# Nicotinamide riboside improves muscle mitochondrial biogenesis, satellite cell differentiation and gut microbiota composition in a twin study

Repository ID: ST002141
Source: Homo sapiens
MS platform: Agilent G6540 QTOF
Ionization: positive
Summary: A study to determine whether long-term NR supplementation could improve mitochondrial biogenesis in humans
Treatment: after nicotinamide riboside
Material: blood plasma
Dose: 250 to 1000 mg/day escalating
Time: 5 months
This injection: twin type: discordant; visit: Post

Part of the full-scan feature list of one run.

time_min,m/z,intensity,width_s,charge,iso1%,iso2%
0.45,551.424,1.5e4,2,1,44,17
0.45,173.133,1.3e4,2,-,-,-
0.45,242.176,1.1e4,2,-,-,-
0.45,254.212,1.1e4,2,-,-,-
0.45,214.181,1.1e4,4,-,-,-
0.45,742.401,1.1e4,2,1,43,-
0.45,193.159,8.7e3,2,-,-,-
0.45,224.165,8.4e3,3,-,-,-
0.45,424.282,8.3e3,2,-,-,-
0.45,256.228,8.3e3,2,-,-,-
0.45,269.227,8.2e3,2,-,-,-
0.45,211.169,7.4e3,4,-,-,-
0.45,399.251,6.9e3,3,-,-,-
0.45,444.379,6.5e3,2,-,-,-
0.45,175.148,6.2e3,4,-,-,-
0.45,163.148,6.1e3,3,-,-,-
0.45,728.385,5.5e3,2,-,-,-
0.45,272.223,5.4e3,2,-,-,-
0.45,170.154,4.6e3,2,-,-,-
0.45,445.372,4.3e3,2,-,-,-
0.45,588.351,3.7e3,2,-,-,-
0.45,896.297,3.6e3,2,-,-,-
0.45,210.184,3.4e3,2,-,-,-
0.45,267.172,2.4e3,4,-,-,-
0.46,568.297,2.3e6,2,1,27,6
0.46,585.272,5.6e5,2,1,35,7
0.46,640.319,1.4e5,2,1,30,8
0.46,577.483,8.6e4,2,1,40,-
0.46,584.264,7.4e4,3,-,-,-
0.46,816.424,7.1e4,2,1,38,11
0.46,575.467,6.1e4,2,1,39,-
0.46,392.192,6.0e4,2,1,19,-
0.46,281.248,5.1e4,2,1,18,-
0.46,622.308,4.4e4,2,1,30,14
0.46,595.494,4.2e4,2,1,36,22
0.46,299.139,3.8e4,2,1,22,-
0.46,177.055,3.3e4,2,1,13,-
0.46,223.097,3.0e4,2,1,17,-
0.46,579.496,2.9e4,2,1,34,-
0.46,299.259,2.5e4,2,1,24,-
0.46,593.478,2.5e4,2,1,40,-
0.46,279.232,2.3e4,2,1,21,-
0.46,573.452,2.2e4,2,1,36,-
0.46,591.462,1.8e4,2,-,-,-
0.46,401.341,1.2e4,2,-,-,-
0.46,436.219,1.2e4,2,-,-,-
0.46,714.370,1.1e4,2,1,39,-
0.46,619.495,1.1e4,3,1,45,-
0.46,149.023,1.0e4,2,-,-,-
0.46,297.242,1.0e4,3,1,23,-
0.46,557.456,9.9e3,2,1,34,-
0.46,285.218,9.7e3,2,-,-,-
0.46,312.159,8.2e3,3,-,-,-
0.46,464.212,7.9e3,2,-,-,-
0.46,560.474,7.8e3,2,-,-,-
0.46,589.445,7.3e3,4,-,-,-
0.46,386.217,7.3e3,2,-,-,-
0.46,450.234,7.2e3,2,-,-,-
0.46,610.502,6.7e3,2,1,48,-
0.46,352.321,6.6e3,2,-,-,-
0.46,519.405,6.4e3,2,1,36,-
0.46,336.324,5.8e3,3,-,-,-
0.46,581.240,5.6e3,2,1,57,-
0.46,354.337,5.5e3,2,-,-,-
0.46,551.271,5.5e3,2,-,-,-
0.46,635.472,5.4e3,2,-,-,-
0.46,315.253,5.2e3,2,-,-,-
0.46,547.435,5.1e3,2,-,-,-
0.46,694.329,5.1e3,2,-,-,-
0.46,888.445,5.0e3,2,-,-,-
0.46,596.312,4.9e3,2,-,-,-
0.46,405.372,4.9e3,3,-,-,-
0.46,583.255,4.8e3,2,-,-,-
0.46,475.299,4.5e3,4,1,37,-
0.46,587.435,4.4e3,5,1,35,-
0.46,608.487,4.2e3,2,-,-,-
0.46,523.434,4.1e3,3,1,49,-
0.46,712.339,3.9e3,2,-,-,-
0.46,401.269,3.5e3,2,-,-,-
0.46,613.431,3.4e3,2,-,-,-
0.46,123.116,3.2e3,3,-,-,-
0.46,555.442,3.1e3,2,-,-,-
0.46,550.454,2.8e3,2,-,-,-
0.46,210.158,2.7e3,4,-,-,-
0.46,621.515,2.7e3,2,-,-,-
0.46,495.402,2.4e3,2,-,-,-
0.47,286.144,1.5e5,2,1,18,2
0.47,320.171,1.0e5,2,1,17,-
0.47,424.363,1.6e4,2,1,28,-
0.47,468.389,1.4e4,3,1,38,-
0.47,521.420,1.3e4,3,1,34,-
0.47,380.337,1.1e4,3,1,24,-
0.47,295.227,8.8e3,3,1,19,-
0.47,617.476,8.7e3,2,1,36,-
0.47,556.296,8.5e3,2,-,-,-
0.47,639.531,7.0e3,2,-,-,-
0.47,496.420,7.0e3,4,1,29,-
0.47,540.444,6.0e3,3,-,-,-
0.47,641.545,5.7e3,2,1,48,-
0.47,496.275,5.2e3,3,-,-,-
0.47,99.044,5.1e3,2,-,-,-
0.47,417.228,5.0e3,2,-,-,-
0.47,316.120,4.3e3,5,-,-,-
0.47,633.454,4.2e3,2,-,-,-
0.47,539.432,3.5e3,2,-,-,-
0.47,303.144,3.5e3,3,-,-,-
0.47,637.511,3.3e3,2,-,-,-
0.47,277.216,3.2e3,2,-,-,-
0.47,541.293,3.1e3,2,-,-,-
0.47,491.373,3.1e3,2,-,-,-
0.47,493.387,2.8e3,2,-,-,-
0.47,607.461,2.7e3,4,-,-,-
0.47,363.311,2.7e3,4,-,-,-
0.47,563.433,2.6e3,2,-,-,-
0.47,545.418,2.5e3,2,-,-,-
0.47,465.360,2.4e3,2,-,-,-
0.48,415.211,2.8e4,2,-,-,-
0.48,432.238,1.7e4,2,-,-,-
0.48,183.078,1.5e4,2,-,-,-
0.48,512.416,1.1e4,2,1,31,-
0.48,324.202,9.5e3,2,1,17,-
0.48,239.128,7.7e3,2,-,-,-
0.48,556.442,7.1e3,3,-,-,-
0.48,158.154,5.8e3,13,-,-,-
0.48,471.379,5.8e3,4,-,-,-
0.48,698.359,5.7e3,2,-,-,-
0.48,163.075,4.7e3,2,-,-,-
0.48,417.337,4.3e3,2,-,-,-
0.48,445.248,3.9e3,2,-,-,-
0.48,600.468,3.5e3,4,1,51,-
0.48,584.472,2.7e3,5,-,-,-
0.49,387.194,1.2e5,2,1,20,-
0.49,207.159,4.4e4,2,-,-,-
0.49,329.232,2.7e4,2,1,17,-
0.49,431.231,2.1e4,2,-,-,-
0.49,200.165,1.9e4,2,-,-,-
0.49,212.020,7.4e3,2,-,-,-
0.49,430.244,6.6e3,4,-,-,-
0.49,131.107,6.1e3,2,-,-,-
0.49,109.101,5.1e3,2,-,-,-
0.49,315.134,4.8e3,3,-,-,-
0.49,804.457,4.2e3,2,-,-,-
0.49,311.222,3.8e3,2,-,-,-
0.49,418.234,2.9e3,2,-,-,-
0.49,331.130,2.6e3,2,-,-,-
0.49,752.372,2.4e3,5,-,-,-
0.50,431.316,2.2e4,3,1,32,-
0.50,182.058,1.8e4,2,-,-,-
0.50,338.181,9.0e3,2,1,14,-
0.50,324.160,6.4e3,2,1,25,-
0.50,73.065,4.3e3,2,-,-,-
0.50,406.207,4.0e3,2,-,-,-
0.50,198.148,3.6e3,3,-,-,-
0.50,512.270,3.2e3,6,-,-,-
0.51,292.207,4.8e5,2,1,23,3
0.51,514.286,1.2e5,2,1,22,5
0.51,141.070,1.8e4,2,-,-,-
0.51,655.316,1.4e4,2,1,43,-
0.51,165.031,1.1e4,2,-,-,-
0.51,136.112,7.3e3,12,1,12,-
0.51,762.413,6.8e3,2,1,45,-
0.51,322.186,4.5e3,3,-,-,-
0.51,470.260,3.7e3,2,-,-,-
0.51,536.270,2.9e3,2,-,-,-
0.51,564.301,2.6e3,2,-,-,-
0.52,266.160,3.9e4,2,-,-,-
0.52,249.134,3.3e4,2,1,13,-
0.52,251.186,3.0e3,2,-,-,-
0.53,254.159,3.0e3,2,-,-,-
0.53,452.212,2.8e3,3,-,-,-
0.53,561.289,2.4e3,2,-,-,-
0.54,423.170,7.2e4,2,1,25,33
0.54,211.144,7.8e3,3,-,-,-
0.54,396.223,5.5e3,2,-,-,-
0.54,207.093,2.5e3,3,-,-,-
0.55,195.088,4.1e5,2,1,9,1
0.55,357.279,6.2e3,2,-,-,-
0.55,138.066,4.6e3,2,-,-,-
0.55,447.311,3.4e3,2,-,-,-
0.55,193.144,3.1e3,2,-,-,-
0.55,289.120,2.6e3,2,-,-,-
0.55,582.277,2.5e3,2,-,-,-
0.55,1028.526,2.4e3,2,1,70,-
0.56,278.191,3.6e5,2,1,21,2
0.56,141.070,2.9e4,2,1,9,-
0.56,198.053,2.8e4,2,-,-,-
0.56,181.026,1.5e4,2,-,-,-
0.56,363.217,1.0e4,2,-,-,-
0.56,197.129,1.0e4,2,-,-,-
0.56,166.086,8.3e3,2,-,-,-
0.56,370.208,7.2e3,2,-,-,-
0.56,225.064,5.6e3,2,-,-,-
0.56,115.054,4.3e3,2,-,-,-
0.57,308.201,5.7e4,2,1,22,-
0.57,593.333,8.1e3,2,1,36,-
0.58,271.206,6.4e3,2,-,-,-
0.58,294.111,3.4e3,2,-,-,-
0.59,114.092,3.3e6,2,1,6,-
0.59,227.176,3.9e5,2,-,-,-
0.59,69.070,7.4e3,2,-,-,-
0.59,79.054,7.1e3,2,-,-,-
0.59,96.081,5.2e3,2,-,-,-
0.59,776.540,3.6e3,4,1,67,-
0.60,439.165,5.4e4,2,1,28,32
0.60,220.147,6.3e3,2,-,-,-
0.60,210.222,4.6e3,2,-,-,-
0.60,421.154,2.4e3,6,-,-,-
0.61,583.255,1.0e4,2,-,-,-
0.62,284.171,1.2e4,2,-,-,-
0.62,267.145,1.1e4,2,-,-,-
0.62,333.145,9.7e3,4,1,20,-
0.63,460.275,1.9e4,2,1,21,-
0.63,134.060,1.1e4,2,-,-,-
0.63,144.982,1.0e4,4,-,-,-
0.63,146.980,4.7e3,4,-,-,-
0.64,584.263,1.8e4,2,-,-,-
0.64,585.269,1.6e4,3,1,26,8
0.64,144.102,1.4e4,2,-,-,-
0.64,665.245,1.3e4,3,1,45,10
0.64,144.174,7.4e3,2,-,-,-
0.64,184.206,3.5e3,3,-,-,-
0.65,439.165,5.0e4,2,-,-,-
0.65,441.163,1.6e4,2,-,-,-
0.65,166.159,1.2e4,2,-,-,-
0.65,326.212,9.0e3,2,1,29,-
0.65,874.666,4.8e3,2,1,42,-
0.65,876.682,3.9e3,2,1,62,-
0.65,878.697,3.7e3,2,-,-,-
0.65,538.483,3.6e3,2,-,-,-
0.65,512.466,3.3e3,2,-,-,-
0.65,182.075,3.0e3,4,-,-,-
0.65,169.098,2.7e3,2,-,-,-
0.66,100.076,3.0e5,2,1,6,-
0.66,818.607,1.5e5,2,1,47,-
0.66,816.590,3.6e4,2,1,52,-
0.66,854.571,3.3e4,2,1,54,-
0.66,894.601,1.8e4,2,1,59,-
0.66,856.582,1.7e4,2,-,-,-
0.66,228.232,1.1e4,3,-,-,-
0.66,862.630,7.1e3,2,1,43,-
0.66,844.620,4.8e3,2,1,56,-
0.66,851.669,3.6e3,2,1,50,-
0.66,880.583,3.0e3,2,-,-,-
0.67,834.602,9.5e5,2,1,50,24
0.67,794.607,4.1e5,2,1,50,-
0.67,832.587,3.3e5,2,1,49,-
0.67,766.576,3.1e5,2,1,45,-
0.67,792.591,2.8e5,2,1,44,-
0.67,790.576,1.2e5,2,1,47,-
0.67,830.570,8.3e4,2,1,49,-
0.67,130.159,5.0e4,2,-,-,-
0.67,764.560,3.7e4,3,1,50,-
0.67,860.615,1.1e4,2,-,-,-
0.67,858.598,8.9e3,2,-,-,-
0.67,828.553,6.4e3,2,1,65,-
0.67,1558.158,2.5e3,5,1,91,-
0.68,806.572,3.8e6,2,1,49,-
0.68,810.602,8.9e5,2,1,44,27
0.68,768.590,2.0e5,2,1,43,29
0.68,1588.139,1.3e5,2,1,97,96
0.68,804.556,6.4e4,4,1,50,-
0.68,181.072,3.3e4,4,-,-,-
0.68,1577.170,1.3e4,2,1,91,-
0.68,1550.154,1.1e4,2,1,85,-
0.68,1580.179,5.8e3,2,1,59,-
0.69,782.572,2.5e6,2,1,46,-
0.69,784.586,1.8e6,3,1,42,-
0.69,786.602,1.2e6,3,1,42,16
0.69,780.557,6.2e5,2,1,49,-
0.69,1564.138,1.4e5,2,1,91,-
0.69,742.576,5.2e4,2,1,46,-
0.69,1562.122,2.5e4,2,1,100,-
0.69,426.359,2.5e4,2,1,27,-
0.69,778.541,2.1e4,2,1,47,-
0.69,428.373,7.3e3,2,-,-,-
0.69,1553.164,6.6e3,2,1,113,85
0.69,1526.145,6.5e3,2,-,-,-
0.69,1575.179,4.7e3,3,-,-,-
0.69,1524.139,4.5e3,2,1,77,-
0.69,1561.114,3.9e3,2,-,-,-
0.70,758.572,6.5e6,3,1,46,-
0.70,1516.137,3.4e5,2,1,90,86
0.70,756.556,2.8e5,3,1,45,-
0.70,1540.137,1.6e5,2,1,88,-
0.70,1538.120,3.7e4,2,1,87,-
0.70,184.074,3.0e4,3,1,5,-
0.70,1514.118,3.0e4,2,1,89,-
0.70,773.590,2.5e4,2,-,-,-
0.70,754.540,2.0e4,2,-,-,-
0.70,424.345,9.6e3,2,1,24,-
0.70,1502.134,6.5e3,2,-,-,-
0.70,125.000,5.0e3,3,-,-,-
0.70,1529.157,4.9e3,2,-,-,-
0.70,1537.110,3.6e3,2,-,-,-
0.70,716.558,2.7e3,3,1,40,-
0.71,322.181,3.4e5,4,1,21,3
0.71,732.555,2.1e5,2,1,41,25
0.71,730.540,9.9e4,2,1,41,-
0.71,195.123,3.5e4,3,1,9,-
0.71,400.342,2.3e4,2,1,23,-
0.71,1490.116,2.3e4,2,1,82,64
0.71,141.070,1.6e4,4,1,13,-
0.71,704.523,1.3e4,2,1,31,-
0.71,398.327,1.1e4,2,1,23,-
0.71,1488.102,1.1e4,2,1,78,-
0.71,212.149,5.0e3,5,-,-,-
0.71,1512.106,4.5e3,2,1,101,-
0.71,1464.099,4.4e3,2,-,-,-
0.71,115.054,2.8e3,4,-,-,-
0.72,370.296,8.9e4,2,1,22,-
0.72,185.129,3.9e4,2,1,12,-
0.72,706.539,3.3e4,2,1,41,11
0.72,358.296,3.2e4,2,1,24,-
0.72,372.311,2.9e4,2,1,19,-
0.72,678.507,9.7e3,2,1,48,13
0.72,122.096,8.7e3,13,-,-,-
0.72,316.212,6.6e3,3,-,-,-
0.72,394.295,5.8e3,2,-,-,-
0.72,396.311,3.9e3,2,-,-,-
0.72,1508.105,3.8e3,2,1,70,-
0.72,126.091,2.8e3,2,-,-,-
0.73,368.280,3.3e4,3,1,24,-
0.73,585.271,2.7e4,2,1,39,8
0.73,750.543,1.4e4,2,1,44,-
0.73,792.580,8.3e3,5,-,-,-
0.73,392.280,8.3e3,2,-,-,-
0.73,724.526,7.9e3,3,1,46,-
0.73,151.097,7.6e3,3,-,-,-
0.73,749.533,7.0e3,2,-,-,-
0.73,1342.832,5.7e3,2,1,81,-
0.73,100.076,3.5e3,7,-,-,-
0.73,168.123,3.3e3,2,-,-,-
0.73,650.475,2.5e3,2,-,-,-
0.74,184.170,2.4e4,2,-,-,-
0.74,356.280,1.5e4,4,1,26,-
0.74,114.091,1.5e4,7,-,-,-
0.74,726.540,3.1e3,3,1,60,-
0.74,722.512,3.1e3,2,-,-,-
0.74,800.584,2.8e3,4,-,-,-
0.74,172.133,2.5e3,2,-,-,-
0.75,344.280,9.0e4,2,1,21,3
0.75,414.336,6.6e3,2,-,-,-
0.75,136.112,3.6e3,18,1,17,-
0.75,747.586,2.4e3,4,-,-,-
0.76,342.264,7.0e4,3,1,21,-
0.76,764.524,1.9e4,2,1,49,-
0.76,774.570,1.3e4,4,1,45,76
0.76,366.264,9.3e3,3,1,18,-
0.76,740.523,5.5e3,3,1,46,-
0.77,437.149,1.7e4,4,1,26,35
0.77,138.128,7.4e3,2,-,-,-
0.77,796.527,3.7e3,7,-,-,-
0.78,330.263,7.3e3,5,1,18,-
0.78,312.196,7.0e3,4,1,21,-
0.78,125.107,2.9e3,6,-,-,-
0.79,340.255,1.2e4,3,1,25,-
0.79,228.196,3.7e3,18,-,-,-
0.80,716.525,2.7e3,2,-,-,-
0.81,338.342,1.2e4,34,1,28,-
0.81,116.071,6.0e3,2,-,-,-
0.81,310.311,4.2e3,38,-,-,-
0.81,663.454,2.7e3,20,-,-,-
0.82,316.249,2.5e5,4,1,17,2
0.82,328.249,3.7e4,4,1,20,-
0.82,482.405,4.1e3,47,-,-,-
0.82,468.389,2.6e3,51,-,-,-
0.83,153.066,5.7e4,4,1,7,-
0.83,140.144,1.7e4,3,1,10,-
0.83,146.081,6.6e3,2,-,-,-
0.83,386.291,3.3e3,4,1,34,-
0.83,86.060,2.8e3,2,-,-,-
0.84,136.039,4.3e3,2,-,-,-
0.84,338.233,4.1e3,4,1,28,-
0.84,394.353,4.0e3,44,1,31,-
0.84,490.353,3.3e3,4,1,36,13
0.84,682.364,3.0e3,4,1,27,-
0.85,174.149,5.9e4,3,1,10,-
0.85,284.171,2.5e4,2,-,-,-
0.85,267.144,1.2e4,2,1,19,-
0.85,183.113,4.1e3,3,-,-,-
0.85,198.128,3.1e3,18,-,-,-
0.86,314.233,8.7e4,4,1,17,-
0.86,302.233,2.9e4,3,1,16,-
0.86,144.982,8.4e3,19,-,-,-
0.86,190.144,4.0e3,3,-,-,-
0.86,223.118,3.4e3,2,-,-,-
0.87,158.154,3.5e3,18,1,13,-
0.88,442.353,4.9e3,4,1,29,-
0.88,124.112,4.1e3,3,-,-,-
0.88,601.265,3.3e3,4,1,25,-
0.89,184.170,9.1e4,2,1,13,-
0.89,312.217,1.9e4,3,1,23,-
0.89,160.097,1.0e4,3,1,7,-
0.89,358.260,3.4e3,5,-,-,-
0.89,125.107,2.7e3,11,-,-,-
0.90,435.235,6.0e3,4,1,25,11
0.91,811.669,4.6e4,5,1,51,-
0.91,813.683,2.5e4,5,1,44,15
0.91,300.217,1.1e4,4,1,20,-
0.91,922.010,9.0e3,19,-,-,-
